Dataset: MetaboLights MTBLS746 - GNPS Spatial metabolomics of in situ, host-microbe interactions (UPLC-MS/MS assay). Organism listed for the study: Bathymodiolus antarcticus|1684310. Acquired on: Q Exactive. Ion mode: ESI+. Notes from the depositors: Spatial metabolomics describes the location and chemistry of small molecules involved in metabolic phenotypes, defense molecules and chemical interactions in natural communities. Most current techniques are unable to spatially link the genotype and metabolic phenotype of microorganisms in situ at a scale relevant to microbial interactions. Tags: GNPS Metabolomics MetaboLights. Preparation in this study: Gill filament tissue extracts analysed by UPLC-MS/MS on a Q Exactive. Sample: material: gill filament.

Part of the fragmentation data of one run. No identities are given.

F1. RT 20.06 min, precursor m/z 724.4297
|| m/z || intensità ||
|| 81.0705 || 3 ||
|| 95.0859 || 3 ||
|| 104.1074 || 9 ||
|| 136.9401 || 24 ||
|| 161.9719 || 6 ||
|| 179.9822 || 100 ||
|| 184.0733 || 25 ||
|| 185.0769 || 3 ||
|| 447.1813 || 5 ||
|| 545.4558 || 12 ||

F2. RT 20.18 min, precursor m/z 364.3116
|| m/z || intensità ||
|| 196.1246 || 67 ||
|| 197.1324 || 40 ||
|| 209.1323 || 100 ||
|| 210.1402 || 39 ||
|| 211.1480 || 34 ||
|| 224.1558 || 32 ||
|| 251.1792 || 82 ||
|| 305.0841 || 22 ||
|| 349.2884 || 41 ||
|| 364.3104 || 81 ||

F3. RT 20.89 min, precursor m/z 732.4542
|| m/z || intensità ||
|| 86.0969 || 5 ||
|| 167.9796 || 12 ||
|| 184.0733 || 100 ||
|| 185.0767 || 24 ||
|| 185.9901 || 6 ||
|| 186.0774 || 11 ||
|| 299.1953 || 10 ||
|| 413.2057 || 16 ||
|| 478.2299 || 14 ||
|| 732.4536 || 30 ||

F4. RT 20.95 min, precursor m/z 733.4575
|| m/z || intensità ||
|| 167.9796 || 21 ||
|| 184.0732 || 100 ||
|| 185.0767 || 34 ||
|| 185.9902 || 10 ||
|| 186.0776 || 25 ||
|| 413.2057 || 16 ||
|| 414.2094 || 13 ||
|| 478.2300 || 11 ||
|| 479.2333 || 14 ||
|| 733.4572 || 54 ||

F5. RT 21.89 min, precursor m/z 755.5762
|| m/z || intensità ||
|| 60.0816 || 2 ||
|| 86.0969 || 9 ||
|| 104.1073 || 2 ||
|| 146.9817 || 12 ||
|| 184.0733 || 100 ||
|| 185.0766 || 13 ||
|| 197.0807 || 3 ||
|| 550.4917 || 2 ||

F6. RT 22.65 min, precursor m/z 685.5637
|| m/z || intensità ||
|| 69.0706 || 5 ||
|| 81.0704 || 5 ||
|| 83.0861 || 5 ||
|| 95.0860 || 6 ||
|| 266.2477 || 5 ||
|| 280.2631 || 13 ||
|| 304.2996 || 35 ||
|| 318.3154 || 13 ||
|| 542.5292 || 100 ||
|| 560.5391 || 21 ||

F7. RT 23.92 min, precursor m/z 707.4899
|| m/z || intensità ||
|| 80.9484 || 3 ||
|| 96.8940 || 5 ||
|| 184.0736 || 9 ||
|| 229.8480 || 2 ||
|| 439.2023 || 14 ||
|| 495.2652 || 100 ||
|| 513.5057 || 3 ||
|| 551.3279 || 71 ||
|| 607.3914 || 18 ||
|| 680.8831 || 3 ||

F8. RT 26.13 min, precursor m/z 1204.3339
|| m/z || intensità ||
|| 91.0578 || 33 ||
|| 167.0553 || 75 ||
|| 225.0428 || 70 ||
|| 239.0948 || 100 ||
|| 285.0093 || 36 ||
|| 299.0613 || 98 ||
|| 300.0614 || 29 ||
|| 355.0691 || 43 ||
|| 359.0279 || 75 ||
|| 360.0278 || 29 ||

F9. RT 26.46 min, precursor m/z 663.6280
|| m/z || intensità ||
|| 57.0707 || 5 ||
|| 383.1402 || 4 ||
|| 439.2030 || 30 ||
|| 495.2655 || 100 ||
|| 551.3281 || 21 ||
|| 607.3908 || 2 ||

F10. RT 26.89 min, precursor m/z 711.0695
|| m/z || intensità ||
|| 57.0707 || 8 ||
|| 88.0642 || 21 ||
|| 177.0435 || 100 ||
|| 179.0405 || 69 ||
|| 283.0496 || 44 ||
|| 285.0468 || 57 ||
|| 287.0439 || 8 ||
|| 336.0529 || 21 ||
|| 338.0501 || 53 ||
|| 340.0472 || 28 ||

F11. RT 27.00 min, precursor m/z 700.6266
|| m/z || intensità ||
|| 55.0187 || 45 ||
|| 57.0707 || 3 ||
|| 71.0862 || 3 ||
|| 73.0291 || 5 ||
|| 85.1017 || 2 ||
|| 89.0061 || 34 ||
|| 115.0215 || 30 ||
|| 143.0161 || 100 ||
|| 161.0267 || 7 ||

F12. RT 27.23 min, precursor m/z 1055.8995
|| m/z || intensità ||
|| 293.1533 || 23 ||
|| 337.1426 || 23 ||
|| 349.2155 || 37 ||
|| 365.1378 || 32 ||
|| 375.1948 || 52 ||
|| 393.2056 || 35 ||
|| 405.2783 || 22 ||
|| 421.2003 || 100 ||
|| 431.2573 || 32 ||
|| 477.2630 || 27 ||

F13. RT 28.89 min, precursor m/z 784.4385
|| m/z || intensità ||
|| 80.9484 || 81 ||
|| 82.9453 || 22 ||
|| 198.8619 || 44 ||
|| 254.8235 || 33 ||
|| 256.8206 || 100 ||
|| 258.8176 || 73 ||
|| 314.7787 || 26 ||
|| 316.7760 || 34 ||
|| 372.7382 || 24 ||
|| 374.7350 || 29 ||

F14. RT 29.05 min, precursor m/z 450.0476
|| m/z || intensità ||
|| 60.0815 || 58 ||
|| 71.0864 || 56 ||
|| 95.0859 || 100 ||
|| 103.9894 || 55 ||
|| 123.1169 || 65 ||
|| 179.0407 || 78 ||
|| 181.0378 || 96 ||
|| 183.0350 || 56 ||
|| 382.8908 || 51 ||
|| 392.1143 || 79 ||

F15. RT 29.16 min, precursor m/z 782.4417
|| m/z || intensità ||
|| 80.9484 || 67 ||
|| 82.9454 || 26 ||
|| 198.8621 || 34 ||
|| 254.8235 || 49 ||
|| 256.8205 || 100 ||
|| 258.8174 || 33 ||
|| 314.7791 || 28 ||
|| 316.7761 || 24 ||
|| 372.7374 || 26 ||
|| 374.7347 || 29 ||

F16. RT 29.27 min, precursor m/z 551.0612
|| m/z || intensità ||
|| 57.0707 || 13 ||
|| 80.9484 || 12 ||
|| 82.9454 || 5 ||
|| 93.0371 || 5 ||
|| 198.8622 || 5 ||
|| 256.8207 || 4 ||
|| 327.0779 || 13 ||
|| 383.1403 || 55 ||
|| 439.2030 || 100 ||
|| 495.2657 || 73 ||

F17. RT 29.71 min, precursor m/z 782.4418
|| m/z || intensità ||
|| 80.9484 || 83 ||
|| 82.9455 || 26 ||
|| 196.8651 || 32 ||
|| 198.8622 || 37 ||
|| 254.8235 || 55 ||
|| 256.8206 || 100 ||
|| 258.8175 || 45 ||
|| 314.7788 || 33 ||
|| 372.7376 || 27 ||
|| 374.7348 || 30 ||

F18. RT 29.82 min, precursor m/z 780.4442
|| m/z || intensità ||
|| 80.9484 || 97 ||
|| 196.8652 || 52 ||
|| 198.8623 || 34 ||
|| 254.8236 || 100 ||
|| 256.8205 || 96 ||
|| 312.7819 || 24 ||
|| 314.7793 || 39 ||
|| 370.7398 || 21 ||
|| 372.7375 || 38 ||
|| 430.6956 || 26 ||

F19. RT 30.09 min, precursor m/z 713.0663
|| m/z || intensità ||
|| 67.0883 || 30 ||
|| 88.0640 || 16 ||
|| 177.0434 || 100 ||
|| 179.0404 || 82 ||
|| 181.0370 || 22 ||
|| 283.0500 || 28 ||
|| 285.0467 || 58 ||
|| 287.0436 || 31 ||
|| 338.0498 || 46 ||
|| 340.0466 || 38 ||

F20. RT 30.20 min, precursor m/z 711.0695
|| m/z || intensità ||
|| 71.0377 || 17 ||
|| 88.0641 || 9 ||
|| 177.0434 || 100 ||
|| 179.0405 || 75 ||
|| 283.0499 || 43 ||
|| 285.0467 || 52 ||
|| 287.0435 || 14 ||
|| 336.0538 || 30 ||
|| 338.0501 || 47 ||
|| 340.0466 || 19 ||

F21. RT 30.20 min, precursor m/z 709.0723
|| m/z || intensità ||
|| 57.0707 || 15 ||
|| 85.1017 || 12 ||
|| 93.0371 || 13 ||
|| 96.8901 || 17 ||
|| 177.0434 || 100 ||
|| 179.0408 || 53 ||
|| 283.0497 || 69 ||
|| 285.0469 || 49 ||
|| 336.0533 || 34 ||
|| 338.0508 || 30 ||

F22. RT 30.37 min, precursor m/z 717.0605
|| m/z || intensità ||
|| 88.0642 || 11 ||
|| 177.0437 || 41 ||
|| 179.0405 || 100 ||
|| 181.0375 || 48 ||
|| 285.0466 || 45 ||
|| 287.0441 || 14 ||
|| 289.0408 || 26 ||
|| 340.0473 || 36 ||
|| 342.0443 || 39 ||
|| 345.0030 || 12 ||

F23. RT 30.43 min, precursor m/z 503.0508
|| m/z || intensità ||
|| 63.0496 || 21 ||
|| 69.0708 || 27 ||
|| 96.8939 || 40 ||
|| 96.9223 || 57 ||
|| 97.1016 || 50 ||
|| 121.0288 || 97 ||
|| 127.9606 || 28 ||
|| 179.0411 || 25 ||
|| 299.0611 || 100 ||
|| 464.1011 || 24 ||

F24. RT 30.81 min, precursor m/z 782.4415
|| m/z || intensità ||
|| 80.9484 || 77 ||
|| 196.8651 || 30 ||
|| 198.8621 || 30 ||
|| 254.8234 || 49 ||
|| 256.8206 || 100 ||
|| 258.8176 || 51 ||
|| 314.7789 || 36 ||
|| 372.7380 || 32 ||
|| 374.7346 || 26 ||
|| 432.6942 || 23 ||

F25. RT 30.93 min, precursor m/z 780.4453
|| m/z || intensità ||
|| 80.9484 || 90 ||
|| 196.8650 || 47 ||
|| 198.8621 || 28 ||
|| 254.8236 || 99 ||
|| 256.8206 || 100 ||
|| 258.8178 || 23 ||
|| 312.7818 || 28 ||
|| 314.7789 || 37 ||
|| 372.7382 || 39 ||
|| 430.6956 || 21 ||

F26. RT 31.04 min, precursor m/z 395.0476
|| m/z || intensità ||
|| 57.0707 || 62 ||
|| 71.0862 || 50 ||
|| 83.0861 || 64 ||
|| 95.0860 || 100 ||
|| 97.1017 || 88 ||
|| 101.0601 || 79 ||
|| 109.1016 || 67 ||
|| 177.8175 || 55 ||
|| 304.9876 || 56 ||
|| 353.1744 || 50 ||

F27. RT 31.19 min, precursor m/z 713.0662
|| m/z || intensità ||
|| 88.0641 || 23 ||
|| 177.0434 || 100 ||
|| 179.0406 || 93 ||
|| 181.0375 || 28 ||
|| 283.0497 || 39 ||
|| 285.0467 || 74 ||
|| 287.0439 || 35 ||
|| 338.0498 || 56 ||
|| 340.0466 || 57 ||
|| 342.0432 || 17 ||

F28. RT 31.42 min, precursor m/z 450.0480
|| m/z || intensità ||
|| 85.1016 || 61 ||
|| 96.8939 || 76 ||
|| 133.1472 || 45 ||
|| 149.0475 || 51 ||
|| 179.0408 || 100 ||
|| 181.0377 || 83 ||
|| 183.9960 || 49 ||
|| 201.2226 || 46 ||
|| 375.1629 || 48 ||
|| 436.8123 || 53 ||

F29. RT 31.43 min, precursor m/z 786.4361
|| m/z || intensità ||
|| 80.9484 || 74 ||
|| 82.9455 || 44 ||
|| 198.8619 || 49 ||
|| 200.8593 || 30 ||
|| 256.8204 || 100 ||
|| 258.8176 || 92 ||
|| 260.8147 || 28 ||
|| 316.7772 || 38 ||
|| 374.7339 || 35 ||
|| 376.7316 || 37 ||

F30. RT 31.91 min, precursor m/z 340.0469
|| m/z || intensità ||
|| 90.0553 || 47 ||
|| 154.8364 || 47 ||
|| 169.1959 || 42 ||
|| 171.9670 || 40 ||
|| 177.0434 || 44 ||
|| 179.0403 || 100 ||
|| 181.0376 || 45 ||
|| 193.0088 || 42 ||
|| 251.8979 || 46 ||
|| 303.3408 || 48 ||

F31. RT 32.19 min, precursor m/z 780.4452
|| m/z || intensità ||
|| 66.9008 || 24 ||
|| 80.9484 || 86 ||
|| 196.8651 || 44 ||
|| 198.8622 || 32 ||
|| 254.8236 || 100 ||
|| 256.8206 || 96 ||
|| 312.7818 || 26 ||
|| 314.7790 || 32 ||
|| 372.7380 || 39 ||
|| 430.6962 || 26 ||

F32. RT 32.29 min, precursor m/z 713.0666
|| m/z || intensità ||
|| 67.0893 || 23 ||
|| 88.0640 || 20 ||
|| 177.0435 || 84 ||
|| 179.0405 || 100 ||
|| 181.0375 || 21 ||
|| 283.0497 || 27 ||
|| 285.0467 || 61 ||
|| 287.0441 || 26 ||
|| 338.0497 || 54 ||
|| 340.0466 || 40 ||

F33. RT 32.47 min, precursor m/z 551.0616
|| m/z || intensità ||
|| 57.0707 || 11 ||
|| 80.9484 || 9 ||
|| 82.9455 || 6 ||
|| 93.0372 || 5 ||
|| 198.8619 || 5 ||
|| 256.8207 || 3 ||
|| 327.0777 || 12 ||
|| 383.1402 || 53 ||
|| 439.2029 || 100 ||
|| 495.2654 || 77 ||

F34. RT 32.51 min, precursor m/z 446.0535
|| m/z || intensità ||
|| 73.0475 || 39 ||
|| 88.0641 || 20 ||
|| 91.0578 || 100 ||
|| 96.8933 || 10 ||
|| 167.0557 || 42 ||
|| 177.0435 || 59 ||
|| 179.0406 || 70 ||
|| 181.0374 || 10 ||
|| 359.0286 || 29 ||
|| 360.0283 || 83 ||

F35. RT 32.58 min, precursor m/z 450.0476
|| m/z || intensità ||
|| 57.0706 || 21 ||
|| 91.0578 || 24 ||
|| 181.0377 || 34 ||
|| 336.8032 || 44 ||
|| 354.8132 || 38 ||
|| 364.7982 || 100 ||
|| 382.8094 || 42 ||
|| 392.1151 || 30 ||
|| 420.9283 || 21 ||
|| 422.8036 || 35 ||

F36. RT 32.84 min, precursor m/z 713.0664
|| m/z || intensità ||
|| 67.0905 || 29 ||
|| 177.0435 || 100 ||
|| 179.0406 || 95 ||
|| 181.0376 || 21 ||
|| 283.0490 || 26 ||
|| 285.0468 || 68 ||
|| 287.0429 || 27 ||
|| 336.0526 || 22 ||
|| 338.0499 || 53 ||
|| 340.0466 || 59 ||

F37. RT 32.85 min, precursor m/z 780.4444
|| m/z || intensità ||
|| 66.8988 || 26 ||
|| 80.9484 || 76 ||
|| 196.8650 || 49 ||
|| 198.8621 || 29 ||
|| 254.8235 || 100 ||
|| 256.8205 || 98 ||
|| 312.7827 || 24 ||
|| 314.7792 || 35 ||
|| 372.7374 || 48 ||
|| 430.6966 || 25 ||

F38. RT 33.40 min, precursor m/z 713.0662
|| m/z || intensità ||
|| 67.0886 || 24 ||
|| 177.0433 || 79 ||
|| 179.0404 || 100 ||
|| 181.0376 || 19 ||
|| 283.0491 || 24 ||
|| 285.0465 || 59 ||
|| 287.0443 || 24 ||
|| 338.0497 || 56 ||
|| 340.0467 || 51 ||
|| 391.0535 || 18 ||

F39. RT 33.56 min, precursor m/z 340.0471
|| m/z || intensità ||
|| 62.9953 || 14 ||
|| 71.0379 || 48 ||
|| 71.9064 || 15 ||
|| 73.0347 || 19 ||
|| 88.0642 || 25 ||
|| 158.0752 || 19 ||
|| 177.0436 || 69 ||
|| 179.0405 || 100 ||
|| 223.9116 || 17 ||
|| 293.2053 || 17 ||

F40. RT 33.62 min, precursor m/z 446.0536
|| m/z || intensità ||
|| 73.0474 || 34 ||
|| 88.0641 || 29 ||
|| 91.0579 || 100 ||
|| 92.0575 || 14 ||
|| 96.9223 || 11 ||
|| 167.0554 || 40 ||
|| 177.0435 || 70 ||
|| 179.0406 || 69 ||
|| 359.0281 || 28 ||
|| 360.0288 || 93 ||

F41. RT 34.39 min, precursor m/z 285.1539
|| m/z || intensità ||
|| 63.0003 || 14 ||
|| 98.9846 || 10 ||
|| 116.9665 || 100 ||
|| 156.9975 || 13 ||
|| 159.0132 || 61 ||
|| 160.9764 || 16 ||
|| 199.0443 || 23 ||
|| 201.0602 || 18 ||
|| 241.0911 || 39 ||
|| 243.1069 || 20 ||

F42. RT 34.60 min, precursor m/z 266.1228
|| m/z || intensità ||
|| 96.8903 || 9 ||
|| 136.0618 || 6 ||
|| 156.9975 || 56 ||
|| 185.0287 || 22 ||
|| 197.0286 || 22 ||
|| 199.0443 || 79 ||
|| 237.8830 || 6 ||
|| 241.0912 || 100 ||
|| 243.1069 || 20 ||
|| 266.1229 || 28 ||

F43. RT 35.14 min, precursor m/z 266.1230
|| m/z || intensità ||
|| 142.9818 || 11 ||
|| 156.9976 || 44 ||
|| 159.0132 || 8 ||
|| 185.0289 || 15 ||
|| 197.0288 || 19 ||
|| 199.0445 || 74 ||
|| 201.0601 || 3 ||
|| 241.0912 || 100 ||
|| 243.1068 || 19 ||
|| 266.1240 || 3 ||

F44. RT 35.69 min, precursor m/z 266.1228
|| m/z || intensità ||
|| 142.9818 || 15 ||
|| 144.9978 || 2 ||
|| 156.9975 || 45 ||
|| 159.0132 || 6 ||
|| 185.0288 || 19 ||
|| 187.0448 || 2 ||
|| 197.0287 || 24 ||
|| 199.0444 || 87 ||
|| 241.0912 || 100 ||
|| 243.1071 || 19 ||

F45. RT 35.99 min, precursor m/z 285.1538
|| m/z || intensità ||
|| 116.9665 || 100 ||
|| 142.9819 || 2 ||
|| 156.9975 || 16 ||
|| 159.0132 || 73 ||
|| 185.0290 || 2 ||
|| 197.0290 || 3 ||
|| 199.0445 || 25 ||
|| 201.0599 || 16 ||
|| 241.0910 || 43 ||
|| 243.1067 || 17 ||
